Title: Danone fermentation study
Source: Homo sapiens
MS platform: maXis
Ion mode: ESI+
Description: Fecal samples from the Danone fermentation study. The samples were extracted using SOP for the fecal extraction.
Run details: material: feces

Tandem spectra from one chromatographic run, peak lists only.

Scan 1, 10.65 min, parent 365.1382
90.9774[11], 158.9642[11], 162.9914[1], 163.0700[1], 185.7736[1], 226.9523[13], 228.9539[1], 228.9866[1], 229.0159[1], 231.0626[1], 243.1015[1], 294.9328[1], 296.0586[1], 362.8660[1], 363.2461[1], 365.1369[100]

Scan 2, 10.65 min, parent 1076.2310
158.9615[7], 226.9530[33], 227.9563[9], 294.9156[4], 362.9330[11], 364.9283[4], 430.9147[9], 481.2456[6], 498.9005[7], 702.8692[4], 770.8540[10], 803.2252[4], 838.8473[6], 994.7999[4], 1047.2009[5], 1047.7400[32], 1048.2357[37], 1048.7402[10], 1049.0719[4], 1049.2339[9], 1053.2109[5], 1076.2324[100]

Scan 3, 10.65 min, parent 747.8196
90.9792[13], 158.9661[15], 200.9467[17], 203.0634[17], 226.9494[38], 430.9161[16], 706.1645[31], 706.4896[73], 706.8281[53], 707.1489[16], 707.4909[14], 719.6840[13], 724.8216[48], 725.1606[100], 725.4857[76], 725.8291[63], 726.1667[66], 726.5179[25], 726.8312[22], 744.5147[17], 745.6733[14], 745.8503[17]

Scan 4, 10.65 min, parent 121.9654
103.9583[5], 105.0444[3], 121.9665[100]

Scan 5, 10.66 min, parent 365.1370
90.9772[15], 145.0684[1], 158.9143[1], 158.9657[14], 162.9947[1], 184.1655[1], 226.9524[17], 227.9543[3], 243.0584[1], 243.0981[2], 298.9766[1], 363.2160[1], 363.2460[2], 365.1371[100]

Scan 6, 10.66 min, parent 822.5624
90.9784[5], 226.9507[29], 276.9550[6], 505.3629[6], 554.3817[5], 559.3557[5], 706.1561[8], 706.4950[17], 707.1396[5], 786.0176[8], 787.0268[6], 793.9482[7], 802.8936[76], 802.9836[6], 803.1080[12], 803.2274[100], 803.5598[87], 803.8983[17], 806.2213[6], 806.5760[6], 820.5577[16], 821.0620[6]

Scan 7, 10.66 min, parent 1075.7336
158.9633[11], 226.9530[21], 337.0920[3], 362.9297[8], 387.2356[4], 430.9069[6], 431.9174[7], 434.9441[4], 451.2802[3], 538.8450[4], 702.8846[4], 770.8534[7], 838.8370[7], 906.8182[7], 1047.7321[24], 1048.2292[10], 1048.7241[7], 1053.7384[6], 1067.8601[4], 1073.2593[4], 1073.7451[6], 1075.7267[100]

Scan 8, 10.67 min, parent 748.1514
158.9628[30], 184.8918[7], 200.9545[16], 226.9535[17], 404.9055[7], 447.9012[8], 669.8534[7], 706.1504[28], 706.4872[46], 706.8196[14], 709.3911[13], 724.8303[70], 725.1561[57], 725.4964[100], 725.7020[7], 725.8293[51], 726.1666[44], 726.5111[27], 744.1540[7], 744.4636[7], 744.5148[9], 745.5118[17]

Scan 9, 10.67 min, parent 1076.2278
158.9650[6], 226.9527[24], 265.9728[5], 294.9433[7], 298.9837[3], 337.0988[4], 362.9285[13], 363.9318[4], 430.9124[11], 566.8885[3], 770.8561[6], 1047.7286[14], 1048.2363[24], 1048.7358[8], 1049.2432[10], 1052.7196[6], 1053.2216[4], 1053.7190[3], 1073.7386[5], 1074.2772[5], 1074.5692[3], 1076.2300[100]

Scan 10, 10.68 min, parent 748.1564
200.9549[11], 226.9504[31], 243.9474[11], 337.1093[13], 362.9211[17], 685.4337[15], 706.1617[30], 706.4883[52], 706.8260[15], 707.1657[13], 710.3808[11], 724.8268[73], 725.1574[99], 725.4969[96], 725.8336[100], 726.0681[13], 726.1727[57], 744.8279[14], 745.1750[13], 745.5141[13], 745.5903[19], 745.8038[9]

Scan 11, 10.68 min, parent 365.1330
80.9486[1], 90.9783[9], 158.9646[10], 160.9141[1], 162.0127[1], 163.0006[1], 163.0767[1], 226.9535[11], 227.9558[2], 230.9816[1], 243.0995[1], 244.0931[1], 272.1355[1], 351.1182[1], 363.1695[1], 363.2378[1], 365.1377[100]

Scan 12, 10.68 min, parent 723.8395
81.0313[8], 117.0905[6], 226.9531[13], 352.9044[8], 685.4393[48], 686.4453[30], 687.4537[7], 706.1548[96], 706.4869[100], 706.8227[21], 707.1500[19], 709.9908[7], 720.4595[10], 721.4745[14]

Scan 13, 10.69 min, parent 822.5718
158.9655[3], 226.9548[13], 331.2351[3], 563.3773[3], 706.1519[4], 707.1541[3], 785.5306[3], 797.5142[3], 802.5499[4], 802.8934[44], 803.2261[54], 803.2987[3], 803.5575[40], 803.8892[12], 804.2311[9], 807.5532[3], 819.5720[3], 820.2462[4], 820.5845[5], 820.9208[6], 821.0595[4], 822.5732[100]

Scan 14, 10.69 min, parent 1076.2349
87.0419[5], 200.1239[3], 200.9554[3], 226.9539[27], 362.9312[9], 387.2322[4], 430.9266[7], 498.9043[4], 770.8793[3], 906.8420[3], 1025.3767[4], 1047.2195[4], 1047.7349[13], 1048.2239[16], 1048.7303[5], 1052.7062[6], 1053.2246[3], 1053.7316[3], 1073.7399[6], 1073.7863[5], 1074.0834[5], 1076.2323[100]

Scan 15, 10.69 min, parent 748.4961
90.9789[9], 158.9648[14], 226.9499[43], 362.9259[10], 430.9196[10], 706.1616[25], 706.4908[39], 706.8292[11], 707.1520[8], 709.3893[8], 724.8267[95], 725.1534[90], 725.2957[9], 725.4966[83], 725.8307[74], 726.1646[100], 726.5037[22], 726.8475[17], 726.9372[8], 744.8268[12], 745.1917[22], 746.7319[10]

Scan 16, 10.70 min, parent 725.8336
87.0440[2], 216.9254[2], 226.9526[2], 420.8837[1], 685.4417[17], 686.4432[7], 687.4417[2], 705.8074[2], 706.1554[29], 706.4868[34], 706.7355[2], 706.8188[14], 707.1553[7], 707.5029[2], 710.4775[2], 723.1766[1], 723.4979[4], 723.8463[3], 724.1851[3], 725.8350[100]

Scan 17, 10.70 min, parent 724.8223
81.0327[3], 87.0441[3], 216.9241[2], 226.9509[5], 685.4404[29], 686.4405[13], 706.1534[40], 706.4910[61], 706.8234[23], 707.1545[5], 709.4689[3], 721.5038[4], 724.8212[100]

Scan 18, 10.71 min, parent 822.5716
226.9500[14], 430.9109[5], 438.2854[5], 613.4300[3], 763.8593[3], 785.5220[7], 786.0259[4], 802.8924[33], 803.2277[60], 803.4079[3], 803.5555[34], 803.8991[28], 804.2220[7], 818.6706[3], 818.8826[3], 819.9194[4], 820.2366[3], 820.5687[10], 820.8181[3], 820.9136[4], 821.0688[6], 822.5705[100]

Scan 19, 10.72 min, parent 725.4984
87.0468[1], 337.1094[1], 371.2470[1], 389.2640[1], 496.3374[1], 685.3409[1], 685.4395[14], 686.4357[4], 687.4603[1], 705.4808[1], 706.1498[15], 706.4840[12], 706.8251[8], 707.1561[5], 707.4936[1], 722.5199[1], 723.1594[2], 723.4975[2], 723.8445[2], 725.4972[100]

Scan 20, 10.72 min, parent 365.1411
90.9781[12], 91.9816[1], 158.9654[13], 226.9527[18], 227.9576[2], 238.1454[1], 243.0900[1], 299.9402[1], 319.0565[1], 344.6706[1], 363.2227[1], 363.2626[1], 365.1377[100]

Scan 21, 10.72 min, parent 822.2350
226.9542[14], 419.2543[3], 422.2676[3], 430.9391[3], 640.9318[3], 685.4238[3], 706.8152[3], 746.2228[3], 785.5282[4], 802.2182[3], 802.8920[18], 803.0007[4], 803.2266[27], 803.5630[27], 803.8925[13], 804.2115[3], 806.5428[3], 817.6002[4], 818.5773[3], 819.9088[5], 820.5652[9], 822.2344[100]

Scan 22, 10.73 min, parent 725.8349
99.0832[1], 226.9530[1], 371.2424[1], 495.3334[1], 685.4381[11], 686.4442[4], 687.4538[1], 706.1508[10], 706.4920[11], 706.7627[1], 706.8209[5], 707.1596[1], 707.4933[1], 722.5123[1], 723.1687[1], 723.4924[1], 723.8315[2], 724.1820[2], 725.8360[100]

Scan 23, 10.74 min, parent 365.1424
86.0915[1], 90.9772[11], 158.9641[10], 226.9508[10], 227.9548[1], 243.0991[2], 295.0741[1], 317.2132[1], 318.7770[1], 363.2462[2], 365.1373[100]

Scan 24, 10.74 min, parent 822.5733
226.9512[7], 362.9189[3], 430.9141[2], 467.3117[3], 503.3287[3], 706.4977[3], 770.3209[3], 785.5207[2], 798.4951[3], 802.8915[21], 803.2189[25], 803.5592[17], 803.8931[9], 804.2159[3], 804.5623[3], 820.2337[2], 820.4749[3], 820.5711[10], 820.9288[4], 821.0115[3], 821.0650[6], 822.5726[100]

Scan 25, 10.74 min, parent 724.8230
226.9511[4], 267.1874[4], 430.9181[3], 447.3012[5], 663.4795[3], 685.4407[42], 686.4444[17], 687.4363[4], 705.4604[3], 706.1520[23], 706.4915[20], 706.8248[16], 707.1514[7], 721.5197[4], 724.8221[100]

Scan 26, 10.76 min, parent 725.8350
117.0941[1], 233.1774[1], 305.8750[1], 467.8201[1], 496.3297[1], 679.4584[1], 685.4405[6], 686.4432[3], 706.1550[5], 706.4869[4], 706.8179[3], 707.1467[1], 723.1794[1], 723.5065[1], 723.8513[2], 725.8349[100]

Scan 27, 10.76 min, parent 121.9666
108.9480[4], 121.9671[100]

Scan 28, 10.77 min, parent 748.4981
158.9671[5], 226.9491[7], 270.9761[3], 430.9001[2], 597.2469[3], 671.3919[3], 706.8213[2], 709.3899[4], 724.8218[21], 725.1553[26], 725.5013[81], 725.8364[100], 726.0557[3], 726.1705[61], 726.3419[2], 726.5053[43], 726.8388[14], 744.8405[4], 745.1711[7], 745.8508[6], 746.7267[2], 748.5033[6]

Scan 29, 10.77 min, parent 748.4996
158.9664[2], 226.9507[11], 706.1361[2], 706.4916[4], 724.8281[11], 725.1519[14], 725.4981[100], 725.6861[2], 725.8362[97], 726.1705[68], 726.3438[3], 726.4275[2], 726.5128[28], 726.8350[15], 726.9502[2], 727.1788[4], 727.5097[6], 744.5057[4], 744.8478[6], 745.1830[4], 746.5139[2], 748.5035[4]

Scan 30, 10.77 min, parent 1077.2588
158.9628[2], 226.9522[12], 233.1604[1], 337.1014[2], 362.9251[4], 430.9135[3], 431.9095[1], 447.9120[1], 466.3176[1], 566.8987[1], 679.4558[1], 770.8573[2], 1047.7249[4], 1053.2219[3], 1073.2717[2], 1073.3275[2], 1074.0983[2], 1074.2844[2], 1074.7710[3], 1075.2346[1], 1075.7338[25], 1077.2555[100]
